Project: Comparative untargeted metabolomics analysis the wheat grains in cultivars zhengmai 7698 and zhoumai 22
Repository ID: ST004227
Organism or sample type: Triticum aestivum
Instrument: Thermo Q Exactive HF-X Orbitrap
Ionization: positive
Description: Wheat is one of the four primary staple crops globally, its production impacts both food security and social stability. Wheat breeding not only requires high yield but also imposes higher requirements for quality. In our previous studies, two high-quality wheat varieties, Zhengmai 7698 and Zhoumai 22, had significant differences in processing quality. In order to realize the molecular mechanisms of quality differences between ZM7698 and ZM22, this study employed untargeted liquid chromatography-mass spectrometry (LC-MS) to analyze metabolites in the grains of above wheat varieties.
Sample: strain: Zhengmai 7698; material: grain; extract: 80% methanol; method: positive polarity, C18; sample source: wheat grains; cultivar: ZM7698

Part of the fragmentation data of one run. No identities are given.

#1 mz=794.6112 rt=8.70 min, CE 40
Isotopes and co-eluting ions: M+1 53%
main peaks: 794.612
other peaks: 484.324; 300.971; 632.557

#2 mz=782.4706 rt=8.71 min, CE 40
main peaks: 184.073; 86.097; 125.000

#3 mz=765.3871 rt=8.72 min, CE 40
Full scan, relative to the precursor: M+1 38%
main peaks: 765.387; 213.803; 603.336; 365.104; 213.830; 300.957; 203.053
other peaks: 423.271; 248.030; 73.947; 164.896

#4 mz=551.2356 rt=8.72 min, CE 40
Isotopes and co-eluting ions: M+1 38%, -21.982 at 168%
main peaks: 198.974; 459.189; 551.235; 213.962; 124.938
other peaks: 90.977; 300.950

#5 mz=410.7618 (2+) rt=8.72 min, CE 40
main peaks: 319.195; 337.205; 502.330; 86.097; 339.221; 504.345; 321.210; 163.016; 125.000
other peaks: 71.074; 351.221; 184.073; 215.881; 81.070; 320.198; 95.086; 503.333; 198.968; 180.958; 67.055; 353.237; 69.071

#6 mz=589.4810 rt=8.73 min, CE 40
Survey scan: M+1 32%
main peaks: 589.479; 522.257; 213.912; 124.938; 167.980; 459.188
other peaks: 461.202; 185.991; 213.886; 300.947; 142.949; 104.107; 62.982; 521.158; 522.168; 479.216; 300.987; 164.930; 198.976; 90.977; 64.978; 81.071

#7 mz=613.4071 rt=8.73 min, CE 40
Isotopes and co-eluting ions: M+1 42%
main peaks: 613.407
other peaks: 217.101; 300.961; 272.249; 445.941; 229.170; 286.943; 100.112

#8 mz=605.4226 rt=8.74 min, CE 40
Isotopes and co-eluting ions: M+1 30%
main peaks: 605.423
other peaks: 300.946; 435.244; 63.923; 144.815; 55.894; 83.946

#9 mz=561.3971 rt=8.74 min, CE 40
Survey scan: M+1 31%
main peaks: 561.398; 288.922; 90.977
other peaks: 220.935; 300.978; 300.936; 356.909; 319.194; 529.311; 289.930; 393.211

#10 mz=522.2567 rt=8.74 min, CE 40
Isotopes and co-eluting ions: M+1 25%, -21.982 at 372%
main peaks: 522.257; 124.938; 167.980; 185.990; 461.204; 142.948
other peaks: 337.274; 479.215; 198.975; 58.026

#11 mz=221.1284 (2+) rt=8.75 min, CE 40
main peaks: 221.128; 90.977; 58.066
other peaks: 214.370; 138.091

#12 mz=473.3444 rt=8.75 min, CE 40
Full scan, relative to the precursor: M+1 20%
main peaks: 473.345; 154.942; 136.931; 455.187; 172.952
other peaks: 319.194; 337.205; 210.968; 228.979; 64.978; 200.952; 300.964; 431.218; 192.958; 118.921; 56.965; 195.003; 456.192; 359.171; 399.160; 190.964; 305.156; 90.977; 338.212; 186.968; 168.958; 359.673; 351.219

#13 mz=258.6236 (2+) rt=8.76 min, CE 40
main peaks: 245.230; 473.198; 59.032; 154.942; 136.931; 91.058; 455.187; 319.195; 75.027; 93.037; 73.048; 227.053; 77.042; 213.655; 172.952; 105.074; 337.206; 474.202; 210.969; 213.681; 244.114; 228.979; 61.011; 161.134; 119.089; 300.965; 245.051
other peaks: 133.104

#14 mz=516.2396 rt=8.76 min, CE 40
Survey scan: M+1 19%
main peaks: 473.198; 455.187; 154.942; 136.931; 319.195; 210.968; 457.232; 172.953; 337.206; 146.982; 228.979; 214.127; 516.240; 214.153; 197.984; 179.972; 86.097
other peaks: 192.959; 487.215; 300.980; 118.921; 161.963; 300.938; 81.070

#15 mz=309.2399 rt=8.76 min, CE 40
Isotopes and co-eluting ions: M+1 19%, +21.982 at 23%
main peaks: 309.240
other peaks: 90.977; 300.946; 81.070; 300.985; 296.189; 277.180; 95.086; 277.214; 64.978; 55.055; 67.055; 97.101; 262.314; 69.071; 111.041; 93.070; 56.966

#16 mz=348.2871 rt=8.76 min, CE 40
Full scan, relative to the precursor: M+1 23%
main peaks: 348.288
other peaks: 334.206; 215.124; 215.150; 316.197; 317.180; 300.953; 320.228; 335.195; 82.945; 88.953

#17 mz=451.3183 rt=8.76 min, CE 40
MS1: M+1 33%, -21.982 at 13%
main peaks: 451.316; 214.843
other peaks: 315.190; 300.952; 64.978; 55.055; 311.255; 420.235; 152.863; 108.018; 121.928; 90.978

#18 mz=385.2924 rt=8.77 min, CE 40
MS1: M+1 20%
main peaks: 385.293
other peaks: 300.973; 88.076; 339.223; 317.207; 62.982; 181.071; 217.105; 321.210; 326.339; 324.329; 121.102; 90.977

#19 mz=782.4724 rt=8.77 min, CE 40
main peaks: 184.073; 86.097; 125.000

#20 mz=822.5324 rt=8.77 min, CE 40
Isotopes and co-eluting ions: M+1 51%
main peaks: 763.466; 162.956; 86.097; 822.541; 300.966; 71.074; 639.476
other peaks: 95.087; 351.731; 569.802; 57.945; 162.852; 187.795; 243.727

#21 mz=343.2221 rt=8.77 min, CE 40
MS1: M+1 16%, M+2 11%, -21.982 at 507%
main peaks: 343.222; 312.185; 84.960; 284.190
other peaks: 330.195; 302.201; 181.050; 240.233; 62.982; 56.966; 58.066; 266.180; 102.970; 282.174; 312.299; 311.193; 300.948

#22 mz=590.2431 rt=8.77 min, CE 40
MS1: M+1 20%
main peaks: 522.257; 124.938; 167.980; 185.991; 461.204
other peaks: 142.948; 300.949; 479.215; 104.107

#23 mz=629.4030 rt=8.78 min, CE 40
main peaks: 629.405; 583.358; 417.224; 467.288; 449.277; 203.053; 300.969; 499.300; 448.274
other peaks: 471.270; 597.384; 69.931; 69.924; 81.070; 471.794; 342.795; 101.992

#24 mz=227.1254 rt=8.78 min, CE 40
main peaks: 90.977; 158.964

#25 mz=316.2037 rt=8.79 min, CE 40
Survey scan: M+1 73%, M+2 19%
main peaks: 214.152; 62.983; 56.966; 300.961; 109.992; 128.002; 96.984
other peaks: 110.976; 314.182; 278.143; 224.097; 106.087; 184.066; 238.113; 71.953; 226.111; 55.907

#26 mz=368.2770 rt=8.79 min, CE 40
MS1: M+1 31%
main peaks: 368.277
other peaks: 300.230; 355.217; 337.207; 90.977; 300.974; 56.966; 301.234; 231.092

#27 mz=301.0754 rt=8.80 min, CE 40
main peaks: 301.233; 300.230; 301.143
other peaks: 301.080; 300.954

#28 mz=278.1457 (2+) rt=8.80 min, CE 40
main peaks: 261.221; 95.086; 81.070; 109.102; 67.055; 243.211; 278.146; 123.117; 121.101; 93.070; 107.086; 135.117; 149.133; 163.148; 177.164; 147.031; 137.133; 69.071; 79.055; 147.117; 83.086; 145.101; 173.133; 133.101; 156.036; 161.132; 55.055; 187.148

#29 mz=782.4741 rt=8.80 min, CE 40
main peaks: 184.073; 86.097; 125.000

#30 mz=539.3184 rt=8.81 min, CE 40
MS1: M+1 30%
main peaks: 539.319
other peaks: 213.913; 59.922; 59.926; 203.052; 300.983

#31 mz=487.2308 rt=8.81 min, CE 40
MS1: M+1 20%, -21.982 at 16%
main peaks: 487.231; 142.939
other peaks: 367.282; 407.275; 90.977; 350.892; 473.199; 288.921; 300.958; 154.942; 220.935; 455.187; 136.931; 383.276; 319.222

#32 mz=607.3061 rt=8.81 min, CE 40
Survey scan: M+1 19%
main peaks: 539.320; 213.843; 213.816; 300.965; 343.142
other peaks: 305.142; 259.797; 232.286

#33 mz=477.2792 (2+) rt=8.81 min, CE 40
main peaks: 477.281; 337.274; 349.159; 317.179; 459.188; 81.070; 95.086; 349.661; 98.976; 67.055; 124.938; 338.166
other peaks: 170.997; 86.097; 158.997; 109.101; 69.071; 110.975; 335.191; 318.183; 90.977; 97.029; 93.070; 300.986; 85.029; 300.942; 123.044; 449.152

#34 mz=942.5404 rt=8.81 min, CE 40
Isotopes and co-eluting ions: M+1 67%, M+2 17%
main peaks: 300.960; 806.563; 146.982; 710.113; 709.998; 230.775; 830.374; 275.007; 623.502; 252.011; 747.489; 281.041; 86.097; 656.147

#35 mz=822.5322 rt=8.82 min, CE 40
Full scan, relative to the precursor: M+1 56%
main peaks: 763.468; 86.097; 162.956; 822.539; 300.970; 71.074; 764.465; 710.003
other peaks: 639.465; 754.576; 494.072; 300.918; 543.572; 112.078

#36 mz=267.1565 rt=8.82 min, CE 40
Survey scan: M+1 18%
main peaks: 267.156
other peaks: 95.086; 136.062; 69.070; 250.226; 81.070; 184.074; 96.089; 55.055; 67.055; 70.074; 109.101; 232.798; 83.086; 129.097; 123.117

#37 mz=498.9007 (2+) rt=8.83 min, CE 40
main peaks: 226.952; 90.977; 158.964; 337.274; 467.350; 466.337; 95.086; 81.071; 85.029; 97.029; 263.236
other peaks: 91.040; 362.928; 213.808; 213.847; 109.101; 73.029; 278.144; 93.070; 83.086; 481.313; 485.356; 127.039; 319.193; 69.070; 245.226; 164.930; 455.310

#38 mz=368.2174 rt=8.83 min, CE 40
main peaks: 300.230; 90.977; 300.974; 355.220; 337.204
other peaks: 301.234

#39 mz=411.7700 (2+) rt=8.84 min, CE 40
main peaks: 319.195; 337.205; 86.097; 339.221; 504.345; 502.329; 321.210; 320.198; 163.016; 503.332; 125.000; 338.209; 505.348; 214.967; 340.224
other peaks: 71.074; 180.957; 322.213; 81.071; 184.074; 67.055; 351.220; 95.086; 198.968; 181.026; 69.071; 162.947

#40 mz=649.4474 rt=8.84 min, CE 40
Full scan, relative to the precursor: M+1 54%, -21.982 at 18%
main peaks: 649.451
other peaks: 300.969; 318.133; 104.993; 112.968; 55.035; 108.040

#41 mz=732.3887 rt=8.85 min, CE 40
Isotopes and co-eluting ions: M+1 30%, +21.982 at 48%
main peaks: 167.071; 184.074; 308.092; 300.932; 300.994; 81.071; 179.048; 321.727; 627.295; 711.021; 245.903; 177.032

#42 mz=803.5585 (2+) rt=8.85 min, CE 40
main peaks: 745.477; 146.982; 621.485; 803.563
other peaks: 599.505; 502.330

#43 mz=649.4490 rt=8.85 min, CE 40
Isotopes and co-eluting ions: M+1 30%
main peaks: 649.450; 300.950
other peaks: 300.992; 317.107; 79.936

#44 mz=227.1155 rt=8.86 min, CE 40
main peaks: 90.977; 158.964

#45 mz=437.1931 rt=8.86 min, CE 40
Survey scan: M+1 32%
main peaks: 437.192
other peaks: 216.855; 317.179; 300.949; 216.830; 303.120; 90.977; 391.218; 335.183; 300.983; 81.070; 189.867; 397.719; 210.017; 78.987

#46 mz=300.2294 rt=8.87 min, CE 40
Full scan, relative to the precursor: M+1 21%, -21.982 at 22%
main peaks: 300.230

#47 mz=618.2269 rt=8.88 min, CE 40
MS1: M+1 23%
main peaks: 618.228; 300.970
other peaks: 460.367; 313.678; 450.497; 297.238; 81.973; 195.185

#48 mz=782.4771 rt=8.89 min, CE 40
main peaks: 184.073; 86.097; 125.000

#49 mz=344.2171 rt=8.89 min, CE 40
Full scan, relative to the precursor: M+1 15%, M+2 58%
main peaks: 90.977; 276.230; 214.976
other peaks: 300.971; 84.960

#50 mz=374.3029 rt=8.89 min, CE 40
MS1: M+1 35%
main peaks: 374.304
other peaks: 300.948; 123.044; 342.196; 343.224; 300.990; 360.031; 73.047; 90.977; 314.198; 91.058; 286.178; 88.953; 163.027; 93.991; 237.794; 158.998

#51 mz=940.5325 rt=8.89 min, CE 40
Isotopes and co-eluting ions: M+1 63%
main peaks: 804.550; 146.982; 300.972; 86.097; 67.055; 97.028; 806.562; 684.360; 745.473; 71.014; 81.071; 683.355; 662.383
